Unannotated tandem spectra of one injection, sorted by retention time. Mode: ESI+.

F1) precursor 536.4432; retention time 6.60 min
mz,intensity
89.058,6
133.086,27
177.111,19
221.141,9
230.154,6
260.055,6
295.689,9
298.727,6
325.714,8
333.187,8
377.215,7
389.271,9
428.265,9
436.774,20
437.276,21
437.797,6
439.256,9
439.751,6
519.866,8
527.878,100
528.378,62
528.874,22
530.352,28
530.848,18

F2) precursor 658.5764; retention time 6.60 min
mz,intensity
133.086,19
163.150,5
177.114,13
178.119,8
181.201,4
199.122,4
221.134,14
227.238,8
265.166,19
271.264,11
309.193,8
315.287,12
353.213,6
365.146,5
397.241,9
441.258,6
442.273,7
451.310,6
459.281,24
460.283,8
461.283,5
535.424,6
546.918,4
553.435,4
561.393,6
562.418,5
597.468,7
598.458,5
641.482,100
642.486,23
643.492,10

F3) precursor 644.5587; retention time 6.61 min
mz,intensity
127.146,12
133.087,22
139.053,6
141.164,6
157.099,10
161.118,9
177.111,20
195.127,6
213.221,10
221.140,21
257.247,22
265.165,13
271.259,7
301.272,29
309.191,6
313.251,6
315.120,10
315.281,9
327.198,9
365.138,13
367.150,7
429.369,16
441.272,7
459.276,18
460.279,14
462.330,7
538.331,9
562.396,10
598.467,8
627.466,100
628.471,42
629.475,14
637.937,6
639.363,6
641.476,25
642.480,27

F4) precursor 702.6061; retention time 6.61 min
mz,intensity
99.016,8
105.032,8
119.086,9
133.088,13
149.974,8
177.112,21
183.210,16
184.213,11
219.128,9
221.134,12
222.143,9
233.069,10
259.177,10
271.263,20
315.298,9
337.104,8
354.218,9
359.314,8
364.782,9
365.138,34
401.069,8
503.300,11
504.299,12
545.357,8
571.827,8
573.354,8
605.124,8
605.422,55
606.428,51
607.427,10
649.413,8
685.510,100
686.510,56
687.517,30
700.515,14
700.881,11

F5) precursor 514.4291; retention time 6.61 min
mz,intensity
102.068,10
124.083,12
133.085,30
141.162,6
177.110,8
199.122,10
291.717,6
295.691,8
320.752,8
342.768,6
391.196,7
406.750,8
414.762,20
415.263,8
417.236,12
417.739,6
418.243,8
420.048,6
497.840,6
505.864,100
506.363,88
506.866,27
508.340,31
508.839,27
509.348,8
511.808,6
512.410,15
512.872,7

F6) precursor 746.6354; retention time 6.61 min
mz,intensity
115.056,15
117.089,17
133.083,18
134.099,16
162.123,9
163.074,8
177.112,13
177.147,9
181.219,9
219.127,18
219.173,10
229.193,9
247.165,9
265.160,11
283.305,10
287.181,9
309.184,16
315.283,14
317.296,8
337.112,8
353.213,16
357.192,9
429.161,9
485.287,12
509.337,9
547.333,13
569.922,9
628.974,10
631.444,11
649.451,51
650.456,14
651.459,11
725.743,9
729.534,100
730.536,69
731.538,11

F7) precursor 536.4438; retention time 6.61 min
mz,intensity
124.079,13
133.086,43
177.112,25
221.143,11
233.078,11
265.163,15
333.184,11
337.101,8
358.087,8
371.234,10
399.287,12
423.944,9
436.771,12
437.281,12
439.250,17
439.751,16
453.212,9
521.320,9
527.875,100
528.376,52
528.884,15
529.377,10
530.355,69
530.851,16
533.244,9
533.393,8

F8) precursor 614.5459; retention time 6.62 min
mz,intensity
115.112,5
117.090,5
133.086,16
177.112,16
221.136,14
231.196,5
265.162,6
271.264,11
309.189,7
310.189,5
315.290,6
327.198,4
337.098,6
353.212,5
415.254,21
416.260,4
597.457,100
598.461,31
599.466,11

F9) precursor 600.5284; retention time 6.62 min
mz,intensity
127.148,10
133.086,27
137.104,6
169.196,5
177.110,17
218.079,5
221.142,9
257.250,6
261.114,9
265.166,14
283.178,8
301.120,6
301.275,18
302.278,8
309.189,14
315.293,9
353.211,8
357.200,6
365.134,30
371.228,8
397.241,6
415.251,27
416.263,14
480.286,6
502.816,12
503.300,6
539.410,13
541.010,6
583.443,100
584.442,27
585.453,11
593.913,13
594.412,7
596.366,6
597.450,13
598.454,8

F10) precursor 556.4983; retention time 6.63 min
mz,intensity
117.089,4
133.087,18
169.193,5
170.196,4
177.111,29
178.116,7
183.215,5
221.137,23
222.141,5
239.147,4
257.248,19
265.164,17
271.259,4
301.273,9
309.190,4
320.755,4
345.202,4
371.228,29
372.223,4
450.276,5
451.358,4
458.784,5
539.416,100
540.419,34
541.420,6
549.893,7
553.434,16
554.441,7

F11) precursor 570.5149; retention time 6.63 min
mz,intensity
113.134,5
133.088,21
177.110,13
183.209,6
221.137,12
265.161,7
271.262,17
327.205,4
337.107,4
371.228,43
372.228,15
465.384,5
509.407,6
538.345,5
553.430,100
554.435,33
555.426,13

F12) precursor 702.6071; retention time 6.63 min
mz,intensity
117.091,12
125.065,7
126.023,8
133.084,15
163.077,13
175.099,7
176.103,7
177.114,21
221.135,9
222.145,7
227.109,7
233.083,7
240.121,8
265.168,12
271.259,9
309.191,11
315.294,12
337.108,16
353.224,9
365.137,23
403.333,9
441.272,9
456.245,7
485.415,7
503.305,17
562.267,7
587.412,7
605.418,26
606.424,7
639.635,7
641.486,8
685.508,100
686.508,46
687.522,10
699.939,8
700.623,7

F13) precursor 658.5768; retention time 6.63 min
mz,intensity
105.033,5
117.090,9
133.085,29
161.114,8
173.061,5
177.112,11
179.127,7
183.214,5
184.221,5
220.120,5
221.139,14
233.071,5
262.127,5
265.163,21
271.266,9
275.126,5
276.156,6
309.191,11
315.294,10
327.201,7
337.100,7
353.216,5
365.143,6
441.293,8
448.368,5
455.778,5
459.279,21
460.287,10
463.070,6
509.407,7
597.474,6
639.433,5
641.484,100
642.488,45
643.486,19
656.916,6

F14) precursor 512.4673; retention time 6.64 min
mz,intensity
133.087,25
177.111,24
199.121,5
213.218,7
221.139,12
233.072,5
257.245,14
258.248,7
265.169,5
283.177,6
301.271,14
309.190,7
315.293,4
327.202,32
328.208,5
398.243,4
406.248,14
406.746,10
407.260,5
414.758,9
415.262,5
494.994,4
495.389,100
496.391,43
497.391,11
498.412,6
505.867,12
509.404,7

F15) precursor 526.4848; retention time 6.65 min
mz,intensity
133.087,6
177.111,12
183.212,7
221.138,8
227.237,4
265.161,5
271.261,6
283.174,6
309.187,6
310.194,4
315.290,8
327.203,31
328.204,9
509.404,100
510.408,27
511.416,8

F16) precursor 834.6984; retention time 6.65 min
mz,intensity
89.060,11
105.067,7
117.068,10
117.089,12
125.136,7
131.072,8
133.086,30
175.102,7
177.114,18
183.210,10
186.080,7
221.137,26
223.162,7
259.078,7
266.173,7
315.289,20
359.302,11
396.238,10
407.186,8
485.117,7
506.384,7
523.078,7
529.321,7
574.583,7
576.290,7
635.380,8
636.375,9
711.623,7
731.636,7
737.505,25
738.502,7
751.510,12
790.756,8
817.585,100
818.593,35
819.591,11

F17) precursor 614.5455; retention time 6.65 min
mz,intensity
111.117,6
116.119,5
117.091,11
133.086,16
134.090,7
166.091,4
175.105,4
177.111,12
178.114,7
181.203,4
221.137,18
227.239,7
243.153,5
245.938,4
265.164,10
271.266,20
272.261,5
306.154,5
315.287,8
327.205,8
353.213,5
414.196,4
415.254,44
416.252,6
429.224,4
435.323,4
488.930,5
509.426,4
524.821,4
553.438,5
584.625,4
597.458,100
598.460,32
599.463,15
612.460,10

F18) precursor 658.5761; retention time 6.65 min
mz,intensity
133.085,26
149.133,5
161.114,6
177.111,11
191.096,4
221.136,23
224.062,5
227.235,6
237.141,5
263.142,5
265.164,8
309.187,13
315.286,14
327.197,6
342.709,4
353.214,7
373.230,5
377.325,6
397.243,7
403.330,6
415.255,8
443.149,4
459.281,16
460.278,8
461.270,4
497.319,4
501.821,4
561.178,5
571.365,4
597.457,5
641.483,100
642.485,36
643.499,16
650.913,4
654.945,5
655.408,6

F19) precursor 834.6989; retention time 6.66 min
mz,intensity
94.001,6
117.092,10
131.071,10
133.086,28
177.112,32
183.213,6
219.121,7
221.140,10
265.164,14
271.266,11
309.190,8
315.287,12
353.219,10
366.145,7
397.241,8
442.273,7
597.485,6
635.384,13
738.518,9
817.587,100
818.595,29
819.609,13
821.600,8

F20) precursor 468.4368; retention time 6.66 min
mz,intensity
113.133,6
128.150,9
133.085,54
135.103,6
155.098,9
161.120,9
177.110,24
183.212,9
199.125,14
213.227,9
217.151,6
221.140,23
222.153,10
243.150,11
257.246,17
258.251,7
261.113,7
268.214,6
283.174,44
284.177,9
301.273,7
309.187,6
362.222,13
362.723,10
363.221,6
363.313,9
371.237,12
397.243,6
451.362,100
452.295,7
452.370,32
453.368,10
454.384,7
459.272,8
461.835,9
466.383,8

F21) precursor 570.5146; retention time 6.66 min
mz,intensity
131.070,5
133.087,17
177.115,15
183.209,8
199.124,6
221.138,14
265.165,14
271.263,10
315.289,17
327.203,8
353.215,4
371.228,29
372.229,5
538.844,5
553.429,100
554.432,44
555.425,7

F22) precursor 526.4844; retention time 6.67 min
mz,intensity
133.086,35
135.119,5
177.112,18
183.211,5
221.140,6
265.165,4
271.264,6
283.170,7
284.180,5
309.190,5
315.288,14
316.296,11
327.201,49
328.203,9
329.205,4
421.355,5
509.404,100
510.406,50
511.410,9

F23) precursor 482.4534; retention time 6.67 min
mz,intensity
127.150,6
133.086,14
177.110,26
221.137,12
227.234,6
239.147,5
265.164,5
271.263,9
283.175,63
284.180,16
315.289,5
356.220,6
366.908,4
384.226,5
450.278,5
459.291,5
461.270,6
465.378,100
466.382,27
467.378,5

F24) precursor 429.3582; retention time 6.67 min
mz,intensity
111.078,27
133.085,100
149.131,20
155.096,30
159.120,20
164.101,33
165.127,20
166.089,59
169.015,20
175.113,21
177.111,88
183.212,29
188.102,61
199.121,26
210.116,20
221.141,41
232.130,34
249.161,20
254.138,22
275.192,20
277.095,34
301.721,20
307.689,24
329.186,58
347.166,34
355.271,33
359.236,20
393.215,34
416.253,28
418.806,23

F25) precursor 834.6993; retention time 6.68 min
mz,intensity
127.148,13
133.086,51
177.113,24
183.211,21
265.162,16
271.254,11
299.163,10
302.201,10
309.187,10
315.293,19
353.209,11
397.240,12
487.323,13
529.308,13
553.427,10
635.390,12
636.409,10
637.388,12
751.519,18
817.588,100
818.595,74
819.600,13
832.540,12

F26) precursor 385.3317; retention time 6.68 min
mz,intensity
90.067,75
100.993,72
102.066,75
131.069,72
133.086,100
163.031,67
177.112,86
187.025,53
189.048,61
190.050,56
199.127,64
219.019,56
263.152,56
291.167,67
309.188,53
317.151,61
328.223,56
333.184,58
333.274,53
360.224,64
367.288,75
369.192,56
370.140,36
371.231,86
375.746,53
383.169,39
383.366,67

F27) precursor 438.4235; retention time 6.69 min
mz,intensity
115.080,6
124.082,5
127.148,6
133.087,30
149.053,5
151.070,5
155.104,6
177.116,17
181.034,5
183.213,5
188.103,5
189.041,5
191.054,5
221.093,5
221.141,15
224.169,5
239.149,72
240.152,11
243.149,9
249.096,6
260.148,5
271.270,9
276.152,5
315.292,8
316.296,6
340.208,10
340.695,5
346.153,6
349.218,5
370.240,5
406.255,12
415.252,6
421.201,5
421.353,100
422.355,33
423.356,9

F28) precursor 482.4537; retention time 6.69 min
mz,intensity
133.086,19
134.090,7
177.112,11
178.117,5
195.118,7
199.125,8
221.137,11
227.233,4
243.147,10
265.168,5
271.265,7
283.176,57
284.179,7
285.184,4
315.285,5
377.337,6
384.239,7
465.379,100
466.383,38
467.387,8

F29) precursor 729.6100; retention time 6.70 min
mz,intensity
127.105,14
132.838,14
133.086,84
134.094,16
177.112,100
183.210,41
205.145,15
211.034,15
221.136,58
237.135,19
239.123,15
251.217,17
257.183,15
265.163,34
266.168,16
271.264,84
296.196,15
309.192,31
315.288,86
316.290,22
353.216,33
354.240,16
359.322,18
397.236,18
415.250,22
421.352,15
422.287,17
451.681,17
538.870,18
547.329,55
550.275,15
570.932,19
583.620,17
597.465,17
663.470,15
727.457,18

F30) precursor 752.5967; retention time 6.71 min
mz,intensity
97.901,13
107.047,14
133.087,14
175.054,13
175.099,14
193.033,13
199.079,13
201.968,15
261.995,16
262.204,13
266.838,13
365.248,14
378.074,13
378.344,13
404.368,15
450.035,15
459.234,16
479.244,15
484.792,13
494.905,13
518.164,18
535.930,13
536.261,13
548.225,13
548.346,14
550.154,15
619.449,14
636.259,13
731.537,22
743.488,14
744.887,13
748.567,100
748.908,14
749.570,80
750.079,15
750.569,28

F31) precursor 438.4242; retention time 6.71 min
mz,intensity
102.068,5
117.093,4
127.153,5
131.077,4
133.084,28
151.098,7
168.083,5
177.091,4
177.111,13
177.176,5
183.209,11
191.117,4
199.124,4
219.119,9
221.143,5
233.065,7
239.149,62
240.154,13
241.152,5
242.158,5
243.152,6
308.144,4
327.222,5
340.216,7
340.735,6
377.318,5
395.225,5
406.268,11
406.755,5
407.272,5
415.147,5
421.353,100
422.301,5
422.356,23
423.260,5
423.361,10

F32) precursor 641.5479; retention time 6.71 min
mz,intensity
117.094,5
133.088,24
140.037,4
149.058,4
161.120,6
168.103,5
175.096,5
177.112,25
178.113,9
221.141,10
223.154,7
237.132,4
239.148,6
265.168,19
271.258,8
272.270,5
283.178,5
309.189,10
315.288,23
316.292,6
325.198,100
326.200,26
328.215,8
337.104,66
338.109,24
339.105,5
353.206,6
362.237,4
398.245,5
415.253,5
457.680,5
459.281,37
460.286,11
554.425,5
597.457,5
598.440,6

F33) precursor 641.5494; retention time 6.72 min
mz,intensity
127.147,10
131.069,6
133.084,22
133.995,4
161.120,6
166.981,4
177.113,29
181.197,5
183.209,10
208.129,5
221.139,14
227.234,9
265.162,5
267.173,6
271.266,12
272.269,4
309.188,7
315.286,11
316.298,6
325.199,86
326.204,21
327.205,8
337.103,100
338.107,25
339.111,5
341.166,9
353.223,7
415.252,5
416.260,5
459.281,20
460.284,10
503.831,4

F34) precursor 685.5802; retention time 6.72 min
mz,intensity
113.134,13
117.090,25
133.086,100
157.106,15
161.114,15
177.110,53
178.113,16
220.898,16
221.142,50
222.138,23
223.155,23
227.233,22
233.086,16
265.164,46
271.262,49
277.081,15
295.221,15
309.192,32
311.194,15
315.289,53
316.296,18
341.173,25
342.182,13
353.216,19
437.174,13
450.773,13
469.332,14
486.826,15
503.305,35
504.305,37
509.398,14
519.324,16
554.427,16
598.460,18
642.510,13
681.440,15

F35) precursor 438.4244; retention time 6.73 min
mz,intensity
133.086,33
155.047,4
177.115,8
183.207,6
221.141,5
227.239,6
239.149,100
240.153,11
271.262,5
340.210,6
340.702,5
348.727,4
421.352,78
422.356,32
423.358,11

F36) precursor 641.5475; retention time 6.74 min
mz,intensity
113.132,6
133.084,33
141.095,6
161.118,9
161.887,6
176.827,6
177.112,24
180.083,6
183.208,20
184.110,7
204.147,6
221.140,15
263.145,6
265.161,11
271.261,16
309.187,14
311.188,6
315.286,23
316.287,10
325.197,68
326.199,23
327.205,9
337.104,100
338.108,12
345.841,6
355.728,7
371.225,7
399.279,7
403.346,13
415.254,10
435.329,8
447.386,7
452.345,6
459.280,41
460.278,9
623.412,10

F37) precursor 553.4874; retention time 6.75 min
mz,intensity
113.133,8
118.096,6
133.087,95
134.091,10
161.120,8
164.098,6
175.094,7
177.112,57
178.133,5
183.209,26
201.167,5
216.040,6
218.937,5
221.136,18
227.241,5
228.232,5
239.144,7
265.162,10
271.264,23
281.177,5
283.176,14
285.135,5
296.186,5
315.289,17
316.293,7
327.207,7
340.713,5
353.214,7
371.227,100
372.235,15
384.234,5
421.367,5
447.260,5
459.797,5
465.374,11
509.393,11

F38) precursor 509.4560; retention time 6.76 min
mz,intensity
99.117,7
105.037,7
111.119,7
117.078,7
127.148,7
131.068,14
133.086,60
134.087,11
141.850,7
161.117,9
163.813,7
177.113,34
178.116,9
183.212,20
199.122,7
221.139,21
222.141,17
227.238,9
239.151,27
254.144,8
263.090,7
265.166,8
267.166,7
283.174,23
309.194,7
315.287,15
316.291,7
327.202,100
328.203,22
329.201,14
348.249,8
421.355,8
449.790,9
465.236,7
465.371,12
507.328,9

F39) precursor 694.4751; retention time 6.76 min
mz,intensity
101.005,22
103.001,19
103.023,27
105.033,18
119.018,18
147.048,73
148.050,21
165.063,23
191.070,50
208.033,20
217.149,19
221.082,77
233.122,20
235.101,43
239.098,26
240.094,40
267.158,19
271.202,19
279.117,19
281.124,23
323.168,19
334.306,19
355.281,23
365.143,33
367.186,19
385.170,19
406.711,27
407.148,20
452.265,20
497.282,71
498.280,100
537.980,20
563.323,20
659.358,33
677.408,26
691.444,21

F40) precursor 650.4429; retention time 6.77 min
mz,intensity
103.019,14
145.067,4
147.047,22
148.050,5
149.046,4
161.099,4
189.096,4
191.073,15
235.101,8
239.095,5
279.128,9
337.105,100
338.108,22
365.137,6
411.205,5
453.251,34
454.252,13
455.251,5
615.343,5

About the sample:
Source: Homo sapiens
Instrument: maXis
Study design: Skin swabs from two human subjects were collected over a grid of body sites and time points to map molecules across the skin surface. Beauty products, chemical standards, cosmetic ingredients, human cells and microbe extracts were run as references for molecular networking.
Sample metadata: material: skin swab
Title: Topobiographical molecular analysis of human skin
